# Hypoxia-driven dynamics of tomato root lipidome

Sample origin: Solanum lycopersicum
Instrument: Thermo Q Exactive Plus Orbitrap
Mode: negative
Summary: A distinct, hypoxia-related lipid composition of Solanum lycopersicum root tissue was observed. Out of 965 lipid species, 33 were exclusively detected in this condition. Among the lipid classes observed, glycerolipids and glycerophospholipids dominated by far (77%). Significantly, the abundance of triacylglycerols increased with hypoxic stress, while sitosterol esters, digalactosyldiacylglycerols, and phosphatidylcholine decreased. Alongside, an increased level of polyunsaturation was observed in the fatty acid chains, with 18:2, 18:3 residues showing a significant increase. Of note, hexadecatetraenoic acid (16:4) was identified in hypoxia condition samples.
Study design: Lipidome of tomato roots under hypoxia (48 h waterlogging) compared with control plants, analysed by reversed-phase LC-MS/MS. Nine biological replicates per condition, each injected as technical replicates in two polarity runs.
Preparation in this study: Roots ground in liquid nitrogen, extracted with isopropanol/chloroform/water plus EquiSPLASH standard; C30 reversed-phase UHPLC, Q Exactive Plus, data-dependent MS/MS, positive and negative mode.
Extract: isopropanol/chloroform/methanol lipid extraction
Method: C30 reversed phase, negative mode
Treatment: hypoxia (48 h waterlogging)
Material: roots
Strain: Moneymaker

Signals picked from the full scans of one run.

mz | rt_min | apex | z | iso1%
148.918 | 2.17 | 3.1e5 | - | -
179.891 | 2.17 | 3.1e5 | - | -
215.868 | 2.17 | 3.1e5 | - | -
293.870 | 2.17 | 2.9e5 | 1 | 21
146.938 | 2.17 | 2.0e5 | - | -
199.804 | 2.17 | 2.0e5 | - | -
213.918 | 2.17 | 1.9e5 | - | -
217.865 | 2.17 | 1.7e5 | - | -
170.832 | 2.17 | 1.6e5 | - | -
154.973 | 2.17 | 1.6e5 | - | -
146.930 | 2.17 | 1.6e5 | - | -
362.876 | 2.17 | 1.3e5 | - | -
181.889 | 2.17 | 1.3e5 | - | -
165.893 | 2.17 | 1.3e5 | - | -
168.835 | 2.17 | 1.2e5 | - | -
241.913 | 2.17 | 1.2e5 | - | -
187.926 | 2.17 | 1.2e5 | - | -
301.904 | 2.17 | 1.2e5 | - | -
277.875 | 2.17 | 1.0e5 | - | -
153.868 | 2.17 | 9.7e4 | - | -
187.941 | 2.17 | 8.5e4 | - | -
172.830 | 2.17 | 8.3e4 | - | -
143.936 | 2.17 | 6.6e4 | - | -
233.930 | 2.17 | 6.1e4 | - | -
169.863 | 2.17 | 5.8e4 | - | -
102.940 | 2.17 | 5.4e4 | - | -
147.926 | 2.17 | 5.3e4 | - | -
207.931 | 2.17 | 4.9e4 | - | -
257.909 | 2.19 | 5.4e5 | - | -
131.914 | 2.19 | 5.0e5 | - | -
101.940 | 2.19 | 4.6e5 | - | -
235.926 | 2.19 | 4.6e5 | - | -
130.928 | 2.19 | 4.5e5 | - | -
190.921 | 2.19 | 3.0e5 | 1 | 16
101.923 | 2.19 | 2.1e5 | - | -
115.915 | 2.19 | 2.0e5 | - | -
119.923 | 2.19 | 1.9e5 | - | -
144.916 | 2.19 | 1.6e5 | - | -
225.897 | 2.19 | 1.6e5 | - | -
197.856 | 2.19 | 1.5e5 | - | -
144.980 | 2.19 | 1.3e5 | - | -
174.925 | 2.19 | 1.2e5 | - | -
129.935 | 2.19 | 1.0e5 | - | -
112.980 | 2.19 | 9.7e4 | - | -
119.931 | 2.19 | 9.6e4 | - | -
191.919 | 2.19 | 8.2e4 | - | -
116.886 | 2.19 | 8.1e4 | - | -
116.969 | 2.19 | 8.0e4 | - | -
112.998 | 2.19 | 7.5e4 | - | -
346.145 | 2.19 | 6.9e4 | - | -
171.931 | 2.19 | 6.4e4 | - | -
176.912 | 2.19 | 5.1e4 | - | -
297.244 | 2.19 | 4.9e4 | - | -
115.961 | 2.22 | 1.6e5 | - | -
426.265 | 2.22 | 6.2e4 | - | -
389.179 | 2.25 | 6.1e4 | - | -
389.270 | 2.25 | 5.2e4 | - | -
526.315 | 2.27 | 1.6e5 | 1 | 31
293.212 | 2.27 | 1.5e5 | 1 | 30
442.256 | 2.27 | 8.0e4 | - | -
441.110 | 2.27 | 4.9e4 | - | -
144.979 | 2.30 | 1.2e5 | - | -
327.181 | 2.30 | 5.3e4 | - | -
128.927 | 2.33 | 2.3e5 | - | -
144.066 | 2.33 | 1.9e5 | - | -
201.113 | 2.33 | 1.9e5 | - | -
116.034 | 2.33 | 1.7e5 | - | -
485.279 | 2.33 | 1.4e5 | 1 | 27
438.263 | 2.33 | 1.4e5 | - | -
433.181 | 2.33 | 1.0e5 | 1 | 33
228.853 | 2.33 | 7.9e4 | - | -
227.129 | 2.33 | 7.3e4 | - | -
261.134 | 2.33 | 7.0e4 | - | -
234.820 | 2.33 | 6.5e4 | - | -
128.034 | 2.33 | 6.3e4 | - | -
213.113 | 2.33 | 5.8e4 | - | -
236.105 | 2.33 | 5.1e4 | - | -
144.928 | 2.35 | 1.6e5 | - | -
107.925 | 2.35 | 6.7e4 | - | -
158.911 | 2.35 | 4.8e4 | - | -
217.854 | 2.38 | 1.4e5 | - | -
529.305 | 2.38 | 9.5e4 | - | -
101.929 | 2.38 | 5.3e4 | - | -
193.034 | 2.41 | 6.2e4 | - | -
250.145 | 2.43 | 3.7e5 | 1 | 17
115.915 | 2.43 | 1.9e5 | - | -
335.912 | 2.43 | 6.4e4 | - | -
108.933 | 2.46 | 5.1e4 | - | -
548.300 | 2.46 | 5.1e4 | - | -
571.289 | 2.48 | 2.3e5 | 1 | 27
269.212 | 2.51 | 9.7e4 | - | -
116.924 | 2.54 | 9.0e4 | - | -
144.917 | 2.56 | 1.2e5 | - | -
446.083 | 2.56 | 6.4e4 | - | -
158.981 | 2.56 | 6.2e4 | - | -
148.938 | 2.59 | 1.7e5 | - | -
115.915 | 2.59 | 1.7e5 | - | -
383.187 | 2.59 | 1.4e5 | 1 | 41
112.980 | 2.59 | 7.7e4 | - | -
116.932 | 2.64 | 8.2e4 | - | -
